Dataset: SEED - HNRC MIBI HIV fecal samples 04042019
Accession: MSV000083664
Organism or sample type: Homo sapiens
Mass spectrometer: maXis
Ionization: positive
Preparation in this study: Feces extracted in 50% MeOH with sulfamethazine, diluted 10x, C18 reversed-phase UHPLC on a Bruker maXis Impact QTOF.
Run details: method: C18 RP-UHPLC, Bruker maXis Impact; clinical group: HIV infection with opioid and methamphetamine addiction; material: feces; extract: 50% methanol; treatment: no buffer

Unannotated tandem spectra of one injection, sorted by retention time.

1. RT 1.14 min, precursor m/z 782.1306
144.0803	100
145.0835	14
161.1080	16
622.0284	22

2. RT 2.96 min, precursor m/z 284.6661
72.0817	4
84.0804	3
93.0685	3
103.0533	13
116.0705	3
120.0797	100
121.0838	8
129.1013	4
130.0980	5
144.0834	3
158.0913	7
175.1186	10
190.0995	10

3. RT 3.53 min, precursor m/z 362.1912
86.0967	7
89.0593	19
133.0862	18
156.0742	9
159.0918	8
163.0266	8
177.1125	12
189.0423	10
206.1165	25
207.1168	11
218.0900	7
218.1173	16
233.0737	10
235.1477	10
359.6809	10
362.1908	100

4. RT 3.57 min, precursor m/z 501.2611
89.0591	5
111.0431	2
133.0861	5
155.0694	2
173.0788	2
177.1131	1
217.1038	3
243.1194	1
261.1307	4
305.1556	4
349.1815	4
393.2093	3
415.1956	1
437.2377	2
476.2391	3
476.7361	2
477.2354	1
498.2507	25
498.7534	17
499.2527	5
499.7541	2
501.2590	100

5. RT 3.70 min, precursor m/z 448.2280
84.0445	2
86.0966	3
89.0593	4
99.0405	3
120.0796	6
124.0772	4
159.0911	6
180.0496	2
180.1014	6
201.0926	2
260.1060	2
262.1349	3
305.1573	4
341.1708	3
349.1782	3
393.2079	3
419.2313	2
435.2214	4
437.2359	3
445.2177	7
445.7264	4
448.2291	100

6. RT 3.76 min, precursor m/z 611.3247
89.0595	2
133.0857	3
155.0693	1
156.0108	1
177.1115	1
217.1056	1
243.1225	1
261.1297	2
305.1577	2
349.1813	2
393.2097	3
394.2108	1
437.2372	3
481.2616	2
482.2649	1
525.2894	1
586.3047	1
608.3162	11
608.8184	7
609.3190	4
609.8186	1
611.3244	100

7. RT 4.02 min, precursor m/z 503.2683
89.0590	14
99.0426	4
133.0850	15
156.0109	4
162.1100	5
166.0871	4
177.1117	6
217.1048	8
233.0708	7
261.1300	10
277.0978	5
305.1578	15
349.1831	11
393.2114	19
394.2131	7
437.2359	27
438.2415	4
481.2632	33
482.2656	7
501.2595	22
501.5944	19
503.2647	100

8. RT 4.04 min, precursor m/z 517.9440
89.0595	13
111.0422	4
133.0854	12
144.0772	3
166.0900	5
177.1105	5
180.1024	5
217.1043	7
251.0797	3
261.1299	7
277.0967	7
281.0776	4
305.1578	10
349.1845	12
393.2085	18
437.2349	25
438.2377	6
481.2617	25
482.2644	7
515.9356	29
516.2702	22
517.9406	100

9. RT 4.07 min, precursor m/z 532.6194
89.0588	12
111.0422	3
133.0852	15
180.1011	3
189.0428	3
217.1042	3
261.1306	4
277.0980	5
305.1572	11
349.1780	10
393.2079	14
437.2339	21
438.2346	3
481.2626	16
482.2625	6
505.2612	3
523.2751	4
525.2896	21
526.2921	8
530.6073	25
530.9449	12
532.6158	100

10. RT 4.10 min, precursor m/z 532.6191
87.0419	13
89.0596	34
133.0852	42
134.0862	7
173.0777	8
177.1101	9
261.1311	9
305.1552	11
343.1664	12
349.1824	25
393.2095	24
394.2085	8
437.2353	39
438.2360	9
481.2632	29
482.2664	8
514.2642	7
525.2869	33
526.2910	12
530.6110	34
530.9420	22
532.6169	100

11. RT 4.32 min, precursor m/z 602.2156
120.0815	7
156.0103	11
180.1030	9
229.1528	5
245.1643	5
255.1498	10
301.1526	11
347.1257	5
387.1534	7
392.2048	8
414.1829	53
415.1852	23
416.1747	6
430.1767	61
431.1812	14
440.1581	5
458.1701	7
462.2028	6
463.2033	8
464.2136	12
474.1672	15
602.2117	100

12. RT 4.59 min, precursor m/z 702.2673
140.0680	2
301.1577	1
313.1544	2
323.1350	1
324.1394	1
339.1679	2
343.1636	2
365.1526	1
536.2741	1
546.2261	3
547.2267	1
572.2047	2
573.2169	1
591.3187	2
592.3241	1
612.2355	5
613.2364	2
613.3032	1
639.3220	1
699.2563	1
699.7575	1
702.2668	100

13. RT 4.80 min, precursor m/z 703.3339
133.0861	7
290.1016	19
292.1204	10
343.1661	34
344.1718	23
381.1456	9
415.1850	6
453.1654	44
454.1727	38
455.1808	44
456.1836	17
467.2379	6
468.2466	11
469.2570	8
578.2491	100
579.2529	37
580.2597	8
591.3143	17
592.3214	5
593.3325	26
594.3408	7
703.3317	47

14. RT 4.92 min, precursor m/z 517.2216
142.9377	100
144.9329	9
156.0110	5
172.0094	8
180.1001	5
262.1480	5
278.1547	6
419.2573	10
437.2687	4
447.2883	11
515.2993	5
517.2186	34

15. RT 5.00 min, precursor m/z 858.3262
98.0044	9
100.0729	5
361.1841	4
448.2552	11
463.2682	6
491.2609	11
519.2025	5
520.2062	3
545.2518	9
562.2739	9
606.1907	3
606.2674	100
607.2690	35
608.2693	8
675.3235	3
762.3903	3
858.3260	22

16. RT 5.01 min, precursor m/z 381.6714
91.0536	24
98.0046	100
99.0101	9
100.0745	16
116.0146	34
117.0192	5
117.0684	14
127.0484	47
129.0678	10
131.0835	23
138.0362	6
140.0501	25
157.0999	8
159.0195	9
197.0895	9
214.1175	15
252.1711	8
303.1114	10
304.1393	11
332.1396	5
361.1858	17
362.1898	7

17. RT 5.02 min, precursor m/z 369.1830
70.9942	4
91.0532	13
100.0748	9
117.0682	16
120.9749	4
127.0494	18
128.0481	4
131.0844	11
138.0393	5
140.0506	100
141.0531	15
142.0471	7
143.0828	4
157.0995	6
159.1181	5
163.1091	4
171.0924	27
197.0859	5
214.1145	15
278.1494	12
361.1843	11
362.1834	4

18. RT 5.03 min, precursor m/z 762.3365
98.0039	9
100.0751	5
124.0781	4
133.0840	10
177.1071	4
214.1178	4
266.0938	5
353.1605	7
446.2413	9
448.2524	11
463.2672	6
491.2594	13
492.2608	4
493.2141	4
545.2496	19
546.2524	6
562.2767	18
580.2884	8
606.2662	100
607.2693	43
608.2713	11
762.3354	17

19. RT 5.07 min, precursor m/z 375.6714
91.0526	12
98.0040	73
99.0081	5
116.0146	17
117.0677	13
120.0782	5
125.0685	5
127.0480	28
131.0828	12
140.0503	100
141.0535	9
143.0801	5
145.0947	8
153.0624	5
157.0981	6
159.0195	5
171.0919	32
188.0998	5
252.1707	14
303.1110	5
332.1416	5
361.1876	7

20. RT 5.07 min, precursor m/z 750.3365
98.0042	15
140.0501	4
171.0917	12
252.1714	10
349.1679	4
361.1854	7
422.2379	14
423.2418	4
465.2435	16
466.2461	5
492.2713	5
519.2355	54
520.2383	16
521.2350	5
536.2609	71
537.2634	24
538.2634	6
562.2398	4
580.2498	100
581.2526	36
582.2519	12
750.3342	4

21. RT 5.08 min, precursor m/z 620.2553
69.0328	5
113.0578	15
180.0612	8
228.0286	42
229.0320	7
263.1695	7
274.9295	5
289.9391	6
331.9490	10
351.9554	10
373.9628	7
393.9641	19
413.9703	16
415.9690	14
455.9794	18
464.2137	31
465.2151	10
475.9883	21
477.9821	37
539.9981	100
540.9998	11
558.0071	39

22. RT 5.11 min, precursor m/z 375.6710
98.0035	46
105.0672	22
107.0838	27
117.0679	21
119.0808	25
127.0479	34
131.0827	30
133.0983	28
140.0499	100
145.0989	36
147.1150	36
156.0085	55
159.1131	26
171.0917	23
199.1434	36
211.1427	20
213.1599	35
247.1651	29
254.1986	22
261.1812	28
355.2551	94
356.2582	22

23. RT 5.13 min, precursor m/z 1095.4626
69.0321	3
113.0574	23
156.0085	4
241.0967	6
392.1941	100
393.1972	23
394.1938	7
436.1830	10
548.2334	5

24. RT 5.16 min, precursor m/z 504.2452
69.0324	7
95.0470	5
108.0407	7
113.0559	13
120.0793	6
146.0974	5
156.0093	100
157.0108	5
200.1381	5
202.1548	7
220.1673	5
237.1918	5
241.0978	29
242.1012	6
321.2575	6
339.2647	5
355.2580	8
392.1958	34
393.1945	16
472.2977	8
485.3318	8
502.3018	4

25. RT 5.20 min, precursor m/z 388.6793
91.0526	19
98.0040	100
99.0145	10
100.0739	14
116.0143	52
117.0679	17
127.0480	81
129.0675	7
131.0833	19
140.0505	67
143.0832	8
157.0989	9
159.0197	15
171.0922	21
197.0892	21
214.1153	30
252.1709	7
260.1024	14
303.1121	13
304.1372	18
361.1863	22
362.1885	6

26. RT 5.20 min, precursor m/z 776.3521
98.0040	10
100.0740	4
171.0925	4
214.1153	4
446.2381	7
448.2533	10
463.2638	6
491.2585	9
545.2509	14
546.2535	5
562.2768	11
563.2804	4
606.2661	100
607.2689	40
608.2681	11
776.3514	7

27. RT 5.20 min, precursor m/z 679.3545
98.0030	6
127.0490	5
171.0910	12
197.0889	9
214.1150	12
252.1726	7
301.1504	6
303.1647	4
361.1870	24
362.1896	7
447.2677	6
448.2539	100
449.2578	28
450.2538	5
465.2780	74
466.2803	18
503.2293	5
509.2686	67
510.2698	30
582.2421	5
583.2379	5
606.2627	6

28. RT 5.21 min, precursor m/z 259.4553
70.9941	6
84.0440	3
86.0040	4
91.0526	20
98.0045	41
99.0141	7
100.0735	10
115.0526	4
116.0143	53
117.0183	3
117.0665	11
127.0480	20
128.0603	6
129.0674	10
131.0833	8
140.0505	100
141.0541	11
142.0469	4
157.0983	6
159.0202	16
171.0940	9

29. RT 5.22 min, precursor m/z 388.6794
91.0527	21
98.0041	100
99.0149	10
100.0738	15
116.0144	50
117.0680	17
127.0481	81
129.0673	6
131.0833	20
140.0506	62
143.0834	6
157.0986	9
159.0196	15
171.0924	20
197.0893	19
214.1155	27
252.1706	7
260.1026	13
303.1116	12
304.1373	17
361.1862	22
362.1892	5

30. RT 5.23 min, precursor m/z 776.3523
98.0042	10
100.0739	4
171.0925	4
214.1159	4
446.2375	7
448.2534	9
463.2639	6
491.2589	10
492.2621	3
545.2515	14
546.2541	5
562.2769	11
563.2806	4
606.2661	100
607.2689	41
608.2677	11
776.3513	7

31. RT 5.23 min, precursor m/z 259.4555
70.9919	5
86.0045	8
91.0524	23
98.0044	40
99.0140	10
100.0719	7
116.0141	63
117.0680	10
120.0780	4
127.0478	15
128.0575	7
129.0670	9
131.0840	5
140.0504	100
141.0514	6
142.0472	6
143.0812	4
157.0991	6
159.0193	18
163.0596	3
171.0922	12
172.0931	4

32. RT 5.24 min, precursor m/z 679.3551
131.0839	6
140.0500	5
162.1104	15
171.0923	6
180.0993	16
197.0893	11
252.1705	8
301.1503	10
303.1691	8
361.1824	15
448.2515	100
449.2551	42
450.2559	6
465.2791	57
466.2813	21
509.2691	45
510.2718	25
647.2577	6

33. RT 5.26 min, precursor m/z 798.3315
303.1693	2
345.2114	1
442.1466	4
628.2486	18
629.2531	7
630.2458	2
796.2636	1
796.3246	8
798.3317	100

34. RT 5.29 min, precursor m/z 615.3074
146.0573	11
180.1001	3
190.0823	5
202.0813	49
203.0859	6
273.1247	4
281.1559	3
289.1483	4
299.1345	5
313.1470	100
314.1512	21
315.1640	11
325.1472	46
326.1498	9
327.1699	3
367.1581	4
490.2272	7
491.2346	3
615.3069	21

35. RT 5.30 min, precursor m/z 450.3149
107.0847	16
121.0994	14
133.0989	20
147.1143	15
158.0780	19
159.1127	15
161.1302	16
185.1296	14
187.1430	13
201.1598	16
211.1445	15
213.1617	13
215.1748	25
227.1766	16
229.1558	26
229.1907	13
321.2538	37
322.2569	14
339.2635	57
340.2654	16
414.2936	100
415.2954	36

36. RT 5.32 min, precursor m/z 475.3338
161.1306	6
215.1752	3
395.2206	6
397.2652	9
413.2301	5
431.2477	9
432.2488	3
449.2474	3
454.2841	9
455.2912	3
472.2957	100
473.2990	49
475.3312	44

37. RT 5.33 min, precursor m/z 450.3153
107.0824	23
133.0991	19
135.1152	34
145.0978	21
147.1135	24
149.1305	16
158.0787	31
161.1297	42
185.1290	17
201.1622	25
211.1447	34
213.1604	17
215.1763	36
229.1559	27
229.1924	18
243.1710	17
321.2519	60
322.2554	17
339.2640	97
340.2667	23
414.2935	100
415.2986	36

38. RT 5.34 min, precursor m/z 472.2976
93.0685	3
95.0823	4
107.0867	5
119.0851	9
121.0985	7
131.0827	3
133.0985	5
145.0991	3
161.1308	7
163.1468	5
199.1451	4
219.1315	4
301.1462	3
395.2119	6
397.2623	6
413.2308	9
431.2378	5
449.2506	3
454.2821	9
455.2952	4
467.2646	3
472.2974	100

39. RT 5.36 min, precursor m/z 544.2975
102.0879	3
156.0093	14
162.1099	100
163.1129	11
241.0942	6
341.1855	5
383.1932	3
384.2003	3
392.1934	9
418.2060	3
485.2256	11
486.2315	5

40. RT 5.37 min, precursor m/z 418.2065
81.0673	6
130.0630	100
131.0664	15
152.0676	6
157.0983	4
229.1301	51
230.1357	11
271.1437	14
273.1534	6
289.1499	100
290.1553	11
301.1514	34
302.1535	7
357.2709	4

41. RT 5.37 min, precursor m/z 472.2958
107.0855	7
133.1011	5
135.1137	5
147.1140	9
161.1289	6
173.1320	5
177.1622	5
197.1320	5
199.1476	5
201.1607	7
213.1572	4
217.1209	5
397.2691	11
454.2881	6
455.2669	5
455.3045	4
472.2960	100

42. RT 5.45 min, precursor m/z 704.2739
67.0548	4
69.0316	35
86.0934	4
113.0577	80
146.0926	4
164.1073	4
171.0903	4
181.9883	4
183.9888	4
312.0516	45
313.0538	13
397.1393	29
398.1456	8
399.1424	4
436.1830	4
530.2214	4
548.2357	100
549.2380	29
550.2458	8
551.2335	4
643.9957	4
704.2742	4

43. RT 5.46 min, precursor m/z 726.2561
493.2142	2
570.2182	2
726.2556	100

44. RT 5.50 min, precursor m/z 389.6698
98.0042	64
109.0993	24
117.0677	19
119.0834	20
131.0832	25
133.0992	28
140.0503	79
145.0984	27
147.1142	25
159.1148	28
161.1310	25
171.0921	22
173.1306	31
175.1442	19
197.0714	52
199.1454	40
213.1608	18
252.1131	19
319.2360	25
337.2475	74
355.2581	100
356.2630	24

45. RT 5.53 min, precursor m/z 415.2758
107.0831	11
109.0985	11
121.0994	15
133.0992	12
135.1142	28
147.1137	26
149.1298	13
161.1311	24
163.1461	7
175.1449	11
215.1781	10
221.1490	8
247.1642	16
249.1850	8
261.1812	10
275.1972	8
321.2524	8
339.2606	14
357.2731	92
358.2762	18
413.2565	12
415.2755	100

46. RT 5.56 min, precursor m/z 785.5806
215.1754	4
309.2533	52
310.2566	18
319.2370	3
337.2479	19
338.2512	7
339.2623	7
355.2577	80
356.2613	32
357.2727	41
358.2766	10
373.2678	100
374.2714	42
375.2765	9
391.2779	47
392.2813	19
393.2846	3

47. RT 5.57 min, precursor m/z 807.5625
413.2602	100
414.2634	69
415.2679	14

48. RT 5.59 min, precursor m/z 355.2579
93.0683	18
95.0835	23
107.0840	21
109.0994	30
119.0832	31
121.0986	26
133.0988	43
135.1144	24
145.0991	95
147.1138	44
149.1304	45
159.1142	25
161.1297	31
185.1284	17
199.1447	27
201.1606	21
215.1752	22
247.1659	18
261.1810	25
309.2529	100
310.2554	22
355.2575	32

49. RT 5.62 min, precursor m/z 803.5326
411.2449	21
412.2473	6
413.2605	100
414.2639	27
415.2675	4

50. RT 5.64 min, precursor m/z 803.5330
411.2456	26
412.2486	8
413.2606	100
414.2639	27
415.2663	3

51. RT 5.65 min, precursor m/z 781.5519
145.0984	5
215.1809	4
309.2530	66
310.2549	15
325.2477	9
327.2632	4
337.2475	28
338.2502	5
354.2493	4
355.2586	78
356.2649	22
357.2688	4
371.2525	12
373.2696	100
374.2701	29
375.2708	5
389.2584	4
391.2779	43
392.2805	12
393.2800	4
413.2543	5
437.1891	7

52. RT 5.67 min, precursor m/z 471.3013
107.0819	4
119.0856	3
151.0737	4
161.1299	4
191.0675	3
234.1187	3
411.2345	8
427.2125	12
428.2137	4
429.2198	7
430.2309	4
433.2264	10
434.2314	7
435.2420	12
445.2208	10
446.2266	4
447.2357	5
451.2470	3
469.2859	8
471.3015	100

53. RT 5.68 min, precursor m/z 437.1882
119.0833	1
131.0843	1
133.0976	1
156.0087	1
159.1132	1
161.1306	1
183.1156	1
201.1643	1
213.1590	1
229.1165	10
230.1191	2
303.1158	2
355.0560	1
435.2465	3
437.1876	100

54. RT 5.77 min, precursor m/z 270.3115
186.2195	42
187.2207	5
270.3112	100

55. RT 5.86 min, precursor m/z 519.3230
175.1463	3
281.1711	4
395.2210	10
413.2322	20
414.2361	7
415.2887	6
431.1823	3
431.2406	100
432.2448	30
433.2545	3
449.2507	76
450.2511	10
451.2634	5
467.2605	12
468.2614	4
487.3734	13
488.3722	8
501.3150	3
516.3763	4
517.3067	23
517.3778	83
519.3215	79

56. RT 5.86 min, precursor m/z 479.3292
105.0661	4
121.1004	4
163.1463	6
323.1497	5
395.2222	28
396.2184	6
401.2351	9
402.2335	5
413.2302	47
414.2345	12
415.2729	7
419.2484	7
431.2412	100
432.2411	18
433.2449	8
435.2351	5
437.2597	40
438.2632	8
449.2515	62
450.2562	20
467.2613	13
477.3096	9

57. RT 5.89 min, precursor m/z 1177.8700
339.2636	8
357.2740	100
358.2771	33
359.2802	4
375.2838	23
376.2870	6
767.5706	4
785.5809	19
786.5845	10

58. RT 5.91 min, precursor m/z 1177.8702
339.2639	6
357.2740	100
358.2771	26
359.2800	3
375.2842	18
376.2875	5
785.5813	14
786.5845	7

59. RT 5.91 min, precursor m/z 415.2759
107.0824	3
109.0993	3
121.0985	3
135.1138	4
147.1135	5
149.1297	2
161.1304	4
163.1457	2
175.1456	4
195.1331	3
201.1609	2
215.1760	4
221.1507	4
247.1639	4
261.1807	3
321.2540	3
357.2738	24
358.2751	8
395.2186	6
396.2213	3
413.2581	22
415.2759	100

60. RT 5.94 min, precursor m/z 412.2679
95.0849	8
109.0982	11
119.0835	10
121.1001	9
133.0988	10
135.1139	22
147.1147	17
149.1303	7
159.1132	10
161.1299	14
163.1463	9
175.1458	14
195.1343	9
201.1607	12
215.1770	14
247.1656	14
249.1803	7
357.2739	100
358.2758	22
395.2219	32
396.2262	10
397.3021	14

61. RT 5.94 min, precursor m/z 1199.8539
413.2607	5
415.2765	100
416.2799	26
417.2825	4
433.2866	7
807.5637	16
808.5669	9

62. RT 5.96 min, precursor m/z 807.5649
357.2751	5
413.2607	33
414.2644	9
415.2763	100
416.2795	27
417.2823	3
433.2861	8

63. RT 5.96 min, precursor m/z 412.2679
105.0671	19
119.0816	18
121.0994	16
133.0983	17
135.1140	22
145.1003	17
149.1300	14
159.1143	24
161.1298	22
171.1136	17
187.1459	15
213.1583	13
215.1778	23
227.1755	22
254.1972	14
255.2080	14
261.1817	14
289.2101	16
355.2570	17
357.2758	68
397.3041	100
398.3071	14
